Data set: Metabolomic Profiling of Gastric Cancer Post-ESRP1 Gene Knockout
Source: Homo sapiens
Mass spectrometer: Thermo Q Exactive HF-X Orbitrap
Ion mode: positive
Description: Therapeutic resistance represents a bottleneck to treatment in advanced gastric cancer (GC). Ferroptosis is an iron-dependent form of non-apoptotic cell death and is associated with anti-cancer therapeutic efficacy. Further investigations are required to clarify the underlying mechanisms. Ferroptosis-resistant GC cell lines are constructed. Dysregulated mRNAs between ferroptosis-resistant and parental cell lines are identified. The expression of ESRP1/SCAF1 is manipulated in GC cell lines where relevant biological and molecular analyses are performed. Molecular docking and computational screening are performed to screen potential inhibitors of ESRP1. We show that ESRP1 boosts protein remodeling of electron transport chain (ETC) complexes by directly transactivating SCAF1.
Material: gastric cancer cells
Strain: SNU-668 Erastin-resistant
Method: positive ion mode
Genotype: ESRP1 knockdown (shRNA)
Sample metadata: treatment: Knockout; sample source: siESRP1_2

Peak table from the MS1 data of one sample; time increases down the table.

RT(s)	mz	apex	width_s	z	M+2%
29	349.9383	2.3e6	2	-	-
29	124.9999	2.3e6	2	-	-
29	229.9800	2.0e6	2	-	-
29	327.9562	1.8e6	2	-	-
29	290.1451	1.6e6	2	-	-
29	311.9828	1.6e6	2	-	-
29	350.9849	1.5e6	12	-	-
29	333.9646	1.5e6	2	-	-
29	304.0315	1.2e6	2	-	-
29	287.9383	1.1e6	6	-	-
29	365.9123	1.1e6	2	-	-
29	461.9455	1.0e6	2	-	-
29	248.0873	1.0e6	3	-	-
29	158.0213	9.0e5	2	-	-
29	190.0820	8.6e5	4	-	-
29	223.9719	8.4e5	2	-	-
29	116.0344	8.2e5	3	-	-
29	399.1437	1.3e7	2	1	-
29	365.1046	8.6e6	2	1	-
29	220.0666	6.8e6	2	-	-
29	381.0786	5.7e6	3	-	-
29	236.0404	4.6e6	3	-	-
29	205.0681	3.8e6	2	-	-
29	113.0711	3.6e6	2	-	-
29	221.1857	3.6e6	2	-	-
29	250.0932	1.9e6	3	-	-
29	221.0420	1.6e6	3	-	-
29	252.0142	1.5e6	2	-	-
29	219.0472	1.2e6	2	-	-
29	76.0221	1.1e6	2	-	-
29	123.5944	1.0e6	4	-	-
29	245.9538	9.7e5	2	-	-
30	137.0709	5.2e6	2	-	-
30	332.0943	5.1e6	2	-	-
30	233.0628	2.4e6	3	-	-
30	144.1018	2.4e6	7	-	-
30	260.1964	2.3e6	4	-	-
30	346.0399	2.1e6	2	-	-
30	249.0367	2.0e6	3	-	-
30	298.0961	1.8e6	2	-	-
30	489.1134	1.8e6	2	-	-
30	262.1028	1.1e6	8	-	-
30	383.9962	1.0e6	3	-	-
30	284.0848	8.5e5	3	-	-
30	173.0420	6.4e6	3	-	-
30	511.0957	4.3e6	3	-	-
30	265.1113	3.7e6	3	-	-
30	431.2353	3.3e6	2	-	-
30	177.0868	2.9e6	2	-	-
30	189.0158	2.3e6	2	-	-
30	136.0481	2.0e6	2	-	-
30	533.0772	1.9e6	3	-	-
30	133.0738	1.9e6	2	-	-
30	354.0763	1.9e6	3	-	-
30	205.0817	1.6e6	2	-	-
30	235.0922	1.5e6	2	-	-
30	134.1175	1.2e6	4	-	-
30	244.6321	1.1e6	4	-	-
30	249.1558	1.1e6	4	-	-
30	144.0477	1.0e6	3	-	-
30	176.8939	9.6e5	10	-	-
30	244.1652	9.0e5	2	-	-
30	255.1446	8.9e5	2	-	-
30	199.0687	8.7e5	2	-	-
30	549.0509	8.1e5	3	-	-
30	357.2486	7.6e5	2	-	-
31	154.0263	5.1e6	2	-	-
31	115.0368	4.5e6	4	-	-
31	170.0325	4.5e6	2	-	-
31	160.0343	4.4e6	2	-	-
31	154.0586	3.5e6	2	-	-
31	244.0788	3.1e6	2	-	-
31	351.0680	3.1e6	2	-	-
31	260.1713	2.9e6	3	-	-
31	335.0941	2.4e6	2	-	-
31	488.2565	2.3e6	3	-	-
31	260.0526	2.0e6	3	-	-
31	144.1256	1.8e6	3	-	-
31	225.1318	1.8e6	2	-	-
31	161.0920	1.7e6	2	-	-
31	369.2488	1.2e6	3	-	-
31	301.1500	1.2e6	5	-	-
31	374.2136	1.1e6	3	-	-
31	185.1283	1.1e6	2	-	-
31	274.1870	1.1e6	2	-	-
31	194.1029	9.6e5	2	-	-
31	224.1278	5.2e6	2	-	-
31	173.0920	4.1e6	3	-	-
31	370.0509	3.5e6	4	-	-
31	317.1924	3.0e6	3	-	-
31	187.1076	3.0e6	3	-	-
31	386.0463	3.0e6	2	-	-
31	369.0063	2.2e6	2	-	-
31	384.9799	2.2e6	2	-	-
31	272.1711	1.9e6	3	-	-
31	158.1287	1.5e6	2	-	-
31	217.1656	1.5e6	3	-	-
31	244.1287	1.4e6	2	-	-
31	686.0969	1.4e6	2	-	-
31	364.0643	1.3e6	6	-	-
